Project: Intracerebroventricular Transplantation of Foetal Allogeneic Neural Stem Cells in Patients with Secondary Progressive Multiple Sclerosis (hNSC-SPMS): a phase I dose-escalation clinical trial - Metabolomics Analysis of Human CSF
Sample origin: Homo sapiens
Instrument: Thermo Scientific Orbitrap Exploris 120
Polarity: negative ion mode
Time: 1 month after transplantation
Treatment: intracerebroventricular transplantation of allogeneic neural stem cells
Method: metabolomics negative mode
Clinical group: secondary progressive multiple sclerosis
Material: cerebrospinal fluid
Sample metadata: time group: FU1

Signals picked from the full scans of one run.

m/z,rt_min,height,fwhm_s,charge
583.1011,3.34,1.7e5,2,-
340.2033,3.34,9.3e4,4,-
611.5253,3.34,9.3e4,2,-
158.9113,3.34,6.7e4,2,-
283.2642,3.35,1.1e6,2,1
815.1788,3.35,5.0e5,4,1
613.5413,3.35,3.3e5,3,1
641.5729,3.35,3.3e5,2,1
533.3519,3.35,3.0e5,2,1
748.1899,3.35,7.6e4,4,-
750.1330,3.35,7.2e4,6,-
729.5532,3.35,7.1e4,2,-
400.3070,3.35,1.2e6,2,1
473.3851,3.35,3.0e5,2,1
683.5832,3.35,2.8e5,1,1
93.0206,3.35,1.6e5,5,-
561.3647,3.35,1.0e5,1,-
163.0401,3.35,8.8e4,3,-
266.1514,3.35,6.4e4,2,-
874.6511,3.35,6.3e4,2,-
617.4823,3.36,2.1e5,2,1
831.6935,3.36,1.3e5,2,-
420.2963,3.36,1.3e5,1,-
171.8319,3.36,8.9e4,3,-
731.1766,3.36,1.2e5,3,1
253.2173,3.36,1.1e5,2,-
803.1597,3.36,9.6e4,4,-
701.5402,3.36,8.8e4,2,-
817.1566,3.36,6.4e4,6,-
732.0669,3.36,1.3e5,2,-
668.1414,3.36,1.2e5,3,1
655.4218,3.36,1.1e5,1,-
654.0896,3.36,7.5e4,6,-
168.9894,3.36,6.9e4,16,-
821.1165,3.37,7.1e5,2,1
443.2420,3.37,3.6e5,4,-
884.1119,3.37,1.6e5,1,1
441.2630,3.37,9.0e4,2,-
198.9316,3.37,7.3e4,3,-
190.8847,3.37,6.9e4,13,-
795.1471,3.37,1.2e6,2,1
857.0928,3.37,6.3e5,2,1
822.1665,3.37,3.7e5,1,1
92.9280,3.37,3.0e5,11,-
94.9251,3.37,2.4e5,2,-
653.4589,3.37,1.6e5,2,1
93.0206,3.37,1.5e5,3,-
731.0667,3.37,1.2e5,2,-
172.9579,3.37,1.1e5,3,-
535.4032,3.37,7.4e4,5,-
372.0659,3.37,7.0e4,3,-
157.1234,3.37,6.4e4,9,-
731.4364,3.37,6.3e4,2,-
746.1923,3.38,6.8e5,4,1
723.1440,3.38,3.2e5,3,-
729.1780,3.38,2.7e5,4,1
669.1206,3.38,2.1e5,2,-
611.1329,3.38,1.7e5,4,1
241.0389,3.38,9.0e4,2,-
631.0782,3.38,8.8e4,2,-
171.1391,3.38,8.4e4,1,-
126.9050,3.38,4.9e5,9,-
87.0088,3.38,8.6e4,2,-
311.0994,3.38,6.5e4,2,-
955.1223,3.38,6.3e4,9,-
123.9021,3.39,5.7e5,3,-
366.2498,3.39,8.1e4,14,-
83.0251,3.39,7.6e4,1,-
367.2433,3.39,1.2e5,5,-
793.1679,3.39,9.4e4,5,1
669.2984,3.39,7.5e4,4,1
126.9647,3.40,7.7e5,13,-
825.1425,3.40,9.4e4,2,-
749.1336,3.41,1.8e5,8,-
123.9021,3.41,5.8e5,1,-
269.2486,3.41,3.4e5,2,1
871.1099,3.41,1.1e5,5,-
160.9374,3.41,9.4e4,4,-
826.1431,3.41,7.2e4,3,1
861.0743,3.41,2.6e5,3,1
255.0877,3.41,6.4e4,4,-
929.1327,3.42,1.1e6,3,1
803.1062,3.42,7.6e5,3,1
958.1505,3.42,1.9e5,3,-
611.0967,3.42,1.7e5,2,1
667.1412,3.42,1.5e5,6,-
873.1069,3.42,1.1e5,5,-
835.1316,3.42,1.0e5,2,1
80.9168,3.43,4.9e5,4,-
737.1232,3.43,1.7e5,4,1
201.9061,3.44,1.3e5,16,-
872.1091,3.44,9.8e4,5,-
519.1036,3.44,9.5e5,2,1
447.0641,3.44,2.2e5,2,1
92.0216,3.44,1.1e5,2,-
874.1065,3.44,7.6e4,4,-
579.1248,3.45,5.4e5,2,1
403.0921,3.45,2.8e5,1,-
857.0930,3.45,2.7e5,2,1
555.0802,3.45,2.5e5,2,1
705.0971,3.45,9.2e4,3,1
293.1793,3.45,8.9e4,12,-
884.1116,3.45,6.3e4,2,1
500.0897,3.45,2.2e5,19,-
475.1317,3.45,2.0e5,2,1
511.1085,3.45,1.1e5,2,-
535.1528,3.45,1.1e5,2,-
647.1095,3.45,8.7e4,9,-
103.0401,3.45,7.2e4,2,-
795.1471,3.45,1.3e6,2,1
136.8920,3.45,5.0e5,1,-
371.0659,3.45,3.6e5,4,1
670.1211,3.45,9.8e4,8,-
121.9440,3.45,7.2e4,13,-
649.1072,3.45,6.5e4,4,1
648.1102,3.45,6.3e4,9,-
822.1664,3.46,4.1e5,2,1
315.0579,3.46,1.2e5,9,-
241.0390,3.46,1.1e5,2,-
746.1677,3.46,8.3e4,4,-
877.1057,3.46,7.4e4,3,1
146.9660,3.46,8.1e4,13,-
365.2465,3.47,2.9e5,16,-
947.1997,3.47,1.6e5,6,-
130.9573,3.47,6.8e4,11,-
149.0096,3.47,5.7e5,3,-
970.2232,3.48,1.2e5,7,-
781.0943,3.48,1.4e5,2,1
747.1159,3.48,7.0e4,3,-
956.1512,3.49,2.5e5,6,1
481.0979,3.49,1.3e5,2,-
745.1178,3.49,1.2e5,3,-
746.1184,3.49,8.9e4,2,-
153.8686,3.49,7.1e4,9,-
968.2239,3.49,2.2e5,7,1
959.1501,3.49,1.1e5,3,-
316.0796,3.49,8.0e4,4,-
129.0557,3.49,7.9e4,4,-
300.0258,3.49,7.7e4,3,-
951.2342,3.49,7.5e4,5,1
497.0928,3.50,1.3e6,23,-
499.0895,3.50,6.9e5,16,-
149.0096,3.50,6.0e5,2,-
167.0377,3.50,4.8e5,4,-
299.0265,3.50,3.5e5,4,-
524.1118,3.50,1.6e5,14,1
971.2228,3.50,6.6e4,5,-
423.0740,3.50,1.5e5,17,-
806.1589,3.50,8.1e4,4,-
298.0508,3.50,7.8e4,11,-
721.1279,3.50,6.5e4,2,-
803.1601,3.50,3.1e5,4,1
705.0974,3.50,7.4e4,2,1
161.9136,3.51,1.8e5,14,-
225.0076,3.51,8.0e4,4,-
374.0448,3.51,6.6e4,2,-
824.1454,3.52,4.5e5,2,1
761.1499,3.52,3.9e5,2,1
879.0852,3.52,1.2e5,2,1
119.9470,3.52,1.8e5,14,-
171.8318,3.53,6.8e4,5,-
283.0315,3.53,1.3e5,2,-
160.9375,3.53,8.9e4,8,-
266.1513,3.53,6.7e4,4,-
391.3060,3.54,4.0e5,14,-
449.2945,3.54,7.2e4,11,-
579.0704,3.54,6.5e4,2,-
279.1636,3.54,6.4e4,15,-
89.0244,3.54,2.7e5,4,-
222.1249,3.54,7.9e4,7,-
368.2656,3.55,1.8e5,12,-
797.1456,3.55,1.3e5,2,-
163.0400,3.55,6.3e4,4,-
341.1740,3.56,6.7e5,10,1
884.1113,3.56,1.3e5,2,1
393.2959,3.56,6.9e4,5,-
939.0527,3.56,6.4e4,1,1
367.2618,3.56,1.0e6,12,-
857.0927,3.56,6.7e5,2,1
80.9169,3.56,4.8e5,2,-
803.1061,3.56,2.7e5,2,1
821.1164,3.56,2.2e5,2,1
731.0665,3.56,7.0e4,3,1
171.8318,3.57,8.3e4,3,-
305.1974,3.57,5.4e5,12,1
735.1441,3.57,3.1e5,2,1
371.0658,3.57,2.6e5,2,1
417.3405,3.57,2.2e5,12,1
118.9695,3.57,9.3e4,17,-
389.0765,3.57,7.8e4,1,-
162.8663,3.57,7.4e4,3,-
375.2936,3.58,7.5e5,14,-
473.3849,3.58,4.2e5,3,1
449.3404,3.58,2.1e5,3,1
392.3095,3.58,1.2e5,6,-
366.2225,3.58,1.0e5,5,-
256.2363,3.58,9.5e4,13,-
83.0251,3.58,7.5e4,3,-
227.2017,3.58,6.8e4,8,-
277.1843,3.58,7.8e4,11,-
